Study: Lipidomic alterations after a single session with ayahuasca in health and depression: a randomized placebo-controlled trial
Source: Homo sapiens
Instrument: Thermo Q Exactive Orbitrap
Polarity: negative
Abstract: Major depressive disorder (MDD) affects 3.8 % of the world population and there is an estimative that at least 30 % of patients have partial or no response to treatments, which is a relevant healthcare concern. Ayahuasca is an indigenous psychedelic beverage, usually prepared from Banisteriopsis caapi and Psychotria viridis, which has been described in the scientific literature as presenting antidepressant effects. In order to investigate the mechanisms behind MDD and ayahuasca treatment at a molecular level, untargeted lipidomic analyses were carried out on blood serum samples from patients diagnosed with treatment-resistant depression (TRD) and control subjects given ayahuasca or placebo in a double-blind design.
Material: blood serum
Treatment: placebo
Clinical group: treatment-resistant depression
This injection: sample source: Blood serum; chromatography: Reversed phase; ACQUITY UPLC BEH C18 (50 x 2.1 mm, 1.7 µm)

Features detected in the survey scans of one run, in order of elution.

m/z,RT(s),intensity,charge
430.991,327,1.0e5,-
357.192,327,1.0e5,-
248.080,327,9.6e4,-
259.119,327,9.5e4,-
155.108,327,9.3e4,-
639.265,327,9.2e4,-
382.029,327,8.9e4,-
217.108,327,8.5e4,-
213.016,327,8.4e4,-
788.545,327,8.1e4,-
361.187,327,7.9e4,-
327.254,327,7.9e4,-
378.058,327,7.6e4,-
524.982,327,7.4e4,-
389.079,328,1.6e5,-
141.092,328,1.3e5,-
257.140,328,1.1e5,-
122.033,328,1.1e5,-
381.033,328,1.0e5,-
298.156,328,9.1e4,-
126.987,328,8.3e4,-
331.176,328,8.1e4,-
194.940,328,7.5e4,-
169.017,328,7.4e4,-
403.197,328,7.4e4,-
280.974,328,3.0e5,-
115.921,328,2.7e5,-
547.311,328,1.1e5,-
173.045,328,1.0e5,-
431.030,328,9.6e4,-
425.053,328,9.4e4,-
136.017,328,8.3e4,-
165.041,328,8.1e4,-
255.961,328,8.0e4,-
158.975,329,3.4e5,-
132.868,329,3.2e5,-
173.082,329,1.3e5,-
492.247,329,1.0e5,-
389.182,329,8.8e4,-
245.103,329,8.0e4,-
497.314,330,8.5e4,-
301.166,330,8.4e4,-
375.166,330,8.3e4,-
452.073,330,7.5e4,-
275.026,330,7.4e4,-
136.863,331,9.4e4,-
141.009,331,9.2e4,-
234.976,331,9.2e4,-
329.161,331,8.2e4,-
418.325,331,7.8e4,-
375.202,331,7.4e4,-
216.994,331,2.9e5,-
225.113,331,8.4e4,-
125.043,331,7.4e4,-
209.004,332,9.9e4,-
301.078,332,8.5e4,-
866.590,332,8.2e4,-
229.144,332,7.7e4,-
517.003,332,7.2e4,-
146.972,333,9.2e4,-
172.106,333,7.1e4,-
146.960,333,1.2e5,-
660.349,334,1.3e5,-
190.895,334,1.2e5,-
146.961,334,9.3e4,-
372.866,334,8.3e4,-
415.197,334,7.5e4,-
130.992,335,1.4e5,-
564.330,335,1.1e5,-
231.087,335,7.8e4,-
415.234,335,7.8e4,-
355.978,336,3.3e5,-
141.063,336,1.1e5,-
216.920,336,8.7e4,-
140.974,336,8.7e4,-
494.341,336,8.3e4,-
366.886,337,2.1e5,-
279.918,338,1.0e5,-
234.929,338,7.8e4,-
788.546,338,7.6e4,-
230.028,338,7.5e4,-
428.915,339,8.1e4,-
240.946,342,7.9e4,-
141.011,343,2.4e5,-
415.307,344,1.2e5,-
141.063,345,1.1e5,-
146.960,345,1.1e5,-
347.878,345,8.5e4,-
442.867,345,9.6e4,-
401.218,346,8.4e4,-
387.203,347,7.6e4,-
197.963,347,1.5e5,-
360.193,347,1.3e5,-
211.931,347,7.3e4,-
406.936,347,7.3e4,-
301.166,348,7.4e4,-
614.984,349,1.1e5,-
345.155,349,8.7e4,-
147.963,350,1.7e5,-
423.384,350,9.6e4,-
